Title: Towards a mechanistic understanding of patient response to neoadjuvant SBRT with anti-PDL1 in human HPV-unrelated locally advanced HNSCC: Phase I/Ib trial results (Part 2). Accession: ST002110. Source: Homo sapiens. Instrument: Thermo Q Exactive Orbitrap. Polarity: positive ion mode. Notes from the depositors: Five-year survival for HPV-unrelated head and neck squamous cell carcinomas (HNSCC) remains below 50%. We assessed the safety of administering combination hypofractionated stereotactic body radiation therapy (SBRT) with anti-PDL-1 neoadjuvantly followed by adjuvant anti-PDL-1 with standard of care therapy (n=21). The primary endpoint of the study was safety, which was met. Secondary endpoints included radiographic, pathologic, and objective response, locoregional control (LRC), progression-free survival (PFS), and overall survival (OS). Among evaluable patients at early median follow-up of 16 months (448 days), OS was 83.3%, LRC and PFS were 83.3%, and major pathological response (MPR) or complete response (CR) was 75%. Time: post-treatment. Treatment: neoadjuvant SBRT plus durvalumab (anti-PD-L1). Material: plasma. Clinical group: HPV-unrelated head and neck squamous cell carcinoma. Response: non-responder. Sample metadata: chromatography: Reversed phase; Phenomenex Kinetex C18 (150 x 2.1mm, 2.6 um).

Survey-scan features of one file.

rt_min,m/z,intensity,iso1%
2.62,336.326,6.2e3,-
2.62,770.565,6.1e3,-
2.62,753.053,5.8e3,72
2.62,768.553,5.7e3,-
2.62,140.068,5.7e3,-
2.62,133.530,5.4e3,-
2.62,848.540,5.4e3,-
2.62,690.562,4.6e3,-
2.62,650.438,4.4e3,-
2.62,454.163,4.2e3,-
2.62,821.528,3.9e3,-
2.62,148.935,3.6e3,-
2.62,774.596,3.3e3,-
2.62,367.991,3.3e3,-
2.62,469.311,3.2e3,-
2.62,819.571,3.1e3,-
2.62,142.123,2.4e3,-
2.63,756.552,5.8e3,-
2.64,794.060,6.7e3,-
2.64,556.441,5.1e3,-
2.64,742.062,3.4e3,-
2.65,512.415,5.5e3,-
2.65,468.389,1.1e4,-
2.65,352.320,3.4e3,-
2.66,324.326,8.5e4,25
2.66,424.362,1.3e4,-
2.66,785.649,9.1e3,-
2.66,429.318,8.4e3,-
2.66,497.343,5.4e3,-
2.66,731.603,3.2e3,-
2.66,766.536,2.6e3,-
2.66,476.275,2.4e3,-
2.66,438.379,2.2e3,-
2.66,333.334,1.6e3,-
2.67,518.323,3.5e4,30
2.67,380.337,2.2e4,20
2.67,385.292,1.3e4,-
2.67,363.310,8.7e3,-
2.67,546.352,8.4e3,-
2.67,689.559,8.2e3,-
2.67,782.061,7.8e3,-
2.67,797.528,6.6e3,-
2.67,822.536,5.2e3,-
2.67,91.006,3.4e3,-
2.67,293.097,3.3e3,-
2.67,359.240,2.5e3,-
2.67,128.107,2.3e3,-
2.67,762.581,1.8e3,-
2.68,341.266,2.6e4,-
2.68,336.310,2.2e4,-
2.68,525.374,1.2e4,-
2.68,319.284,1.2e4,-
2.68,540.305,1.0e4,28
2.68,297.240,8.0e3,-
2.68,792.588,6.5e3,-
2.68,717.589,6.1e3,-
2.68,815.692,4.2e3,-
2.68,863.512,3.8e3,-
2.68,140.011,3.5e3,-
2.68,107.070,3.0e3,-
2.68,872.534,2.6e3,-
2.68,355.281,2.2e3,-
2.68,770.598,1.8e3,-
2.69,81.045,6.0e4,-
2.69,113.071,5.3e4,-
2.69,100.039,5.8e3,-
2.69,176.953,4.1e3,-
2.69,87.092,1.4e3,-
2.70,835.665,3.9e3,-
2.70,165.113,2.3e3,-
2.70,185.988,2.0e3,-
2.70,115.087,1.8e3,-
2.72,131.533,7.0e4,-
2.72,90.507,6.7e3,-
2.72,178.991,5.2e3,-
2.72,120.055,5.1e3,-
2.72,112.021,3.8e3,-
2.72,109.076,3.6e3,-
2.72,110.071,2.6e3,-
2.72,129.066,2.3e3,-
2.72,90.055,1.2e3,-
2.72,115.964,1.2e3,-
2.72,184.985,3.6e4,-
2.72,524.370,3.2e4,-
2.72,174.957,1.0e4,-
2.72,102.074,7.9e3,-
2.72,91.504,2.9e3,-
2.72,108.081,2.6e3,-
2.72,145.127,2.5e3,-
2.72,116.143,2.4e3,-
2.72,836.669,2.1e3,-
2.72,130.522,2.0e3,-
2.72,226.216,1.7e3,-
2.73,544.339,3.8e4,30
2.73,132.531,2.7e4,-
2.73,494.323,1.8e4,-
2.73,186.981,1.4e4,-
2.73,566.321,7.1e3,52
2.73,219.976,4.5e3,-
2.73,198.017,3.1e3,-
2.73,728.558,3.0e3,-
2.73,765.554,2.3e3,-
2.73,650.438,2.0e3,-
2.74,94.052,2.4e3,-
2.74,103.095,1.1e3,-
2.75,568.339,3.3e4,31
2.75,590.321,7.0e3,-
2.75,516.306,5.0e3,-
2.75,799.667,3.5e3,-
2.75,188.978,3.1e3,-
2.75,114.016,2.2e3,-
2.75,820.619,2.2e3,-
2.75,230.005,1.7e3,-
2.76,223.988,3.5e4,-
2.76,326.305,8.7e3,-
2.76,495.327,4.6e3,-
2.76,614.483,2.8e3,-
2.76,400.764,2.5e3,79
2.76,182.962,2.3e3,-
2.76,145.033,1.8e3,-
2.76,85.067,1.8e3,-
2.77,139.988,6.0e4,-
2.77,226.012,2.1e4,-
2.77,482.404,1.3e4,22
2.77,207.017,1.2e4,-
2.77,217.979,1.2e4,-
2.77,104.107,1.0e4,-
2.77,156.991,1.0e4,-
2.77,111.522,8.3e3,-
2.77,526.430,6.9e3,-
2.77,227.010,6.0e3,-
2.77,759.634,6.0e3,-
2.77,783.068,5.0e3,-
2.77,157.988,4.9e3,-
2.77,807.067,4.1e3,-
2.77,195.993,3.9e3,-
2.77,787.665,3.8e3,-
2.77,182.018,2.9e3,-
2.77,770.598,2.7e3,-
2.77,718.537,2.3e3,-
2.77,285.334,2.2e3,-
2.77,368.425,2.2e3,-
2.77,279.159,2.0e3,-
2.77,100.011,1.5e3,-
2.78,111.020,7.5e4,-
2.78,111.519,4.3e4,-
2.78,438.378,9.8e3,29
2.78,140.986,9.4e3,-
2.78,570.457,5.5e3,-
2.78,125.000,2.4e3,-
2.78,131.956,2.2e3,-
2.78,706.537,2.1e3,-
2.78,163.001,1.9e3,-
2.78,408.247,1.9e3,-
2.78,105.953,1.3e5,-
2.78,112.018,3.6e4,-
2.78,476.274,1.1e4,-
2.78,84.057,1.1e4,-
2.78,455.296,8.9e3,-
2.78,152.047,7.0e3,-
2.78,443.334,4.6e3,-
2.78,133.033,3.4e3,-
2.78,377.326,2.7e3,-
2.78,419.748,2.6e3,-
2.78,151.097,2.3e3,-
2.78,380.255,2.0e3,-
2.78,174.128,1.8e3,-
2.78,240.232,1.7e3,-
2.79,339.163,3.1e3,-
2.80,337.167,8.7e3,-
2.80,554.176,3.4e3,-
2.81,454.292,3.3e4,-
2.81,700.572,5.9e3,21
2.81,531.407,3.6e3,-
2.81,857.585,3.1e3,-
2.81,722.553,2.8e3,-
2.81,553.389,2.6e3,-
2.81,791.574,2.5e3,-
2.81,333.300,2.1e3,-
2.82,84.057,1.1e4,-
2.82,113.017,5.3e3,-
2.82,98.984,2.6e3,-
2.82,550.627,2.3e3,-
2.82,184.018,2.0e3,-
2.82,183.020,2.0e3,-
2.83,216.981,1.0e4,-
2.84,269.226,9.4e4,20
2.84,112.021,4.0e3,-
2.84,819.571,3.1e3,83
2.84,754.060,2.3e3,-
2.84,480.308,7.7e4,22
2.84,785.588,7.3e4,-
2.84,468.308,4.6e4,28
2.84,502.290,2.0e4,28
2.84,772.585,1.0e4,56
2.84,743.577,4.7e3,39
2.84,781.052,4.6e3,-
2.84,65.019,1.7e3,-
2.85,81.045,1.0e5,-
2.85,113.071,8.8e4,-
2.85,140.082,7.9e4,-
2.85,141.983,2.3e4,-
2.85,490.290,1.1e4,31
2.85,110.071,8.1e3,-
2.85,793.558,7.2e3,-
2.85,770.061,6.9e3,-
2.85,795.573,6.7e3,-
2.85,82.065,5.7e3,-
2.85,786.655,5.6e3,-
2.85,210.128,5.1e3,-
2.85,120.055,5.0e3,-
2.85,524.272,4.2e3,-
2.85,143.981,3.9e3,-
2.85,865.526,3.0e3,-
2.85,477.278,2.9e3,-
2.85,816.587,2.8e3,-
2.85,836.668,2.3e3,-
2.85,766.537,2.1e3,-
2.85,666.603,1.9e3,-
2.86,394.353,9.7e3,-
2.86,256.263,5.9e3,-
2.86,399.308,4.4e3,-
2.86,407.748,2.4e3,-
2.87,102.091,2.6e4,-
2.87,215.983,2.2e4,-
2.87,163.098,1.9e4,-
2.87,350.326,1.6e4,-
2.87,185.983,1.6e4,-
2.87,136.087,1.4e4,-
2.87,86.096,1.3e4,-
2.87,104.107,1.2e4,-
2.87,355.281,8.5e3,-
2.87,79.990,8.4e3,-
2.87,96.922,6.5e3,-
2.87,813.616,6.4e3,-
2.87,122.924,6.3e3,-
2.87,333.299,6.3e3,-
2.87,123.941,5.7e3,-
2.87,790.622,4.1e3,-
2.87,760.638,3.3e3,-
2.87,797.587,3.2e3,-
2.87,818.566,3.2e3,-
2.87,106.001,2.6e3,-
2.87,821.588,2.6e3,-
2.87,757.558,2.5e3,-
2.87,231.928,2.4e3,-
2.87,178.949,2.4e3,-
2.87,858.595,2.3e3,-
2.87,89.115,2.0e3,-
2.87,214.180,1.9e3,-
2.87,226.951,1.8e3,-
2.87,822.490,1.6e3,-
2.88,158.986,3.9e3,-
2.88,795.068,3.6e3,-
2.88,175.954,3.3e3,-
2.88,863.513,3.2e3,-
2.88,185.988,2.4e3,-
2.88,227.015,2.2e3,-
2.88,753.053,2.2e3,-
2.88,98.919,1.6e3,-
2.89,150.103,3.1e3,-
2.89,91.006,2.8e3,-
2.89,809.083,2.7e3,-
2.89,793.592,2.7e3,-
2.89,582.295,2.6e3,-
2.89,238.004,2.6e3,-
2.89,132.055,2.6e3,-
2.89,153.045,2.4e3,-
2.90,544.339,1.8e5,33
2.90,567.324,1.4e4,-
2.90,79.021,1.9e3,-
2.90,147.076,1.8e3,-
2.90,764.579,1.6e3,-
2.90,279.159,1.6e3,-
2.90,137.107,1.4e3,-
2.90,282.279,1.2e4,-
2.90,112.519,2.6e3,-
2.90,135.084,2.2e3,-
2.90,237.020,2.1e3,-
2.90,130.522,1.6e3,-
2.91,120.025,3.9e3,-
2.91,121.023,1.8e3,-
2.92,796.076,5.0e3,-
2.92,624.280,3.6e3,-
2.92,558.295,3.3e3,-
2.92,820.075,2.5e3,-
2.92,254.247,2.2e3,-
2.92,173.941,1.9e3,-
2.92,408.249,1.9e3,-
2.92,375.214,1.9e3,-
2.92,875.521,1.8e3,-
2.92,65.019,1.7e3,-
2.93,520.339,1.9e5,30
2.93,542.321,4.5e4,29
2.93,566.321,4.4e4,-
2.93,786.593,2.7e4,-
2.93,834.600,2.6e4,57
2.93,184.073,1.2e4,-
2.93,84.057,1.1e4,-
2.93,228.007,9.7e3,-
2.93,427.389,6.9e3,-
2.93,346.009,6.7e3,-
2.93,795.609,6.0e3,-
2.93,782.061,5.7e3,-
2.93,759.635,5.2e3,-
2.93,512.334,3.7e3,-
2.93,746.604,2.7e3,-
2.93,184.069,2.7e3,-
2.93,547.352,2.0e3,-
2.93,333.334,2.0e3,-
2.93,100.011,1.7e3,-
2.93,771.065,1.6e3,-
2.94,600.280,4.5e3,-
2.94,820.618,2.3e3,-
2.94,125.000,2.0e3,-
2.94,142.991,1.9e3,-
2.94,103.095,1.8e3,-
2.94,90.091,1.7e3,-
2.94,582.261,1.5e3,-
2.95,81.045,8.8e4,-
2.95,140.082,4.8e4,-
2.95,98.071,1.4e4,-
2.95,120.056,6.1e3,-
2.95,76.039,4.2e3,-
2.95,135.067,3.3e3,-
2.95,115.087,2.3e3,-
2.96,354.336,3.0e3,-
2.96,284.910,1.6e3,-
2.96,132.102,1.4e3,-
2.96,84.057,1.2e4,-
2.96,226.180,8.0e3,-
2.96,178.159,1.8e3,-
2.97,84.064,6.0e4,-
2.97,132.035,8.7e3,-
2.97,172.976,5.2e3,-
2.97,540.447,3.3e3,-
2.97,128.107,2.6e3,-
2.97,718.594,1.8e3,-
2.98,810.600,1.5e5,50
2.98,105.953,7.8e4,-
2.98,181.014,3.5e4,-
2.98,516.305,1.9e4,31
2.98,811.664,1.4e4,51
2.98,521.420,1.2e4,-
2.98,794.605,1.1e4,-
2.98,102.066,1.1e4,-
2.98,746.568,6.0e3,-
2.98,856.582,6.0e3,-
2.98,438.297,6.0e3,-
2.98,752.558,5.9e3,-
2.98,176.143,5.3e3,-
2.98,224.988,4.0e3,-
2.98,550.628,3.6e3,-
2.98,584.473,3.1e3,-
2.98,848.543,3.0e3,-
2.98,539.430,2.8e3,-
2.98,326.378,2.4e3,-
2.98,770.599,2.1e3,-
2.98,140.952,2.0e3,-
2.98,798.598,2.0e3,-
2.98,836.669,1.9e3,-
2.98,216.986,1.9e3,-
2.98,102.055,1.8e3,-
2.98,367.991,1.7e3,-
2.98,172.103,1.5e3,-
2.98,781.616,1.5e3,-
2.99,494.323,7.3e4,29
2.99,183.010,1.3e4,-
2.99,452.394,7.9e3,-
2.99,561.412,7.7e3,-
2.99,408.368,6.8e3,-
2.99,457.350,4.9e3,-
2.99,833.649,2.6e3,-
2.99,754.565,2.3e3,-
2.99,816.587,2.2e3,-
2.99,774.595,2.1e3,-
2.99,252.174,1.9e3,-
2.99,208.020,1.6e3,-
2.99,151.123,1.6e3,-
3.00,81.045,7.8e4,-
3.00,140.082,4.2e4,-
3.00,163.098,1.8e4,-
3.00,179.093,1.4e4,-
3.00,71.060,1.1e4,-
3.00,120.056,5.5e3,-
3.00,114.074,4.3e3,-
3.00,142.967,2.7e3,-
3.00,541.450,1.9e3,-
3.01,90.507,5.6e3,-
3.02,228.196,1.3e4,-
3.02,84.057,9.6e3,-
3.02,858.595,3.0e3,-
3.02,754.535,2.6e3,-
3.02,231.251,2.4e3,-
3.02,820.076,1.9e3,-
3.03,469.388,1.3e4,25
3.03,244.191,5.2e3,-
3.03,563.428,3.8e3,-
3.03,806.060,3.1e3,-
3.03,163.001,2.7e3,-
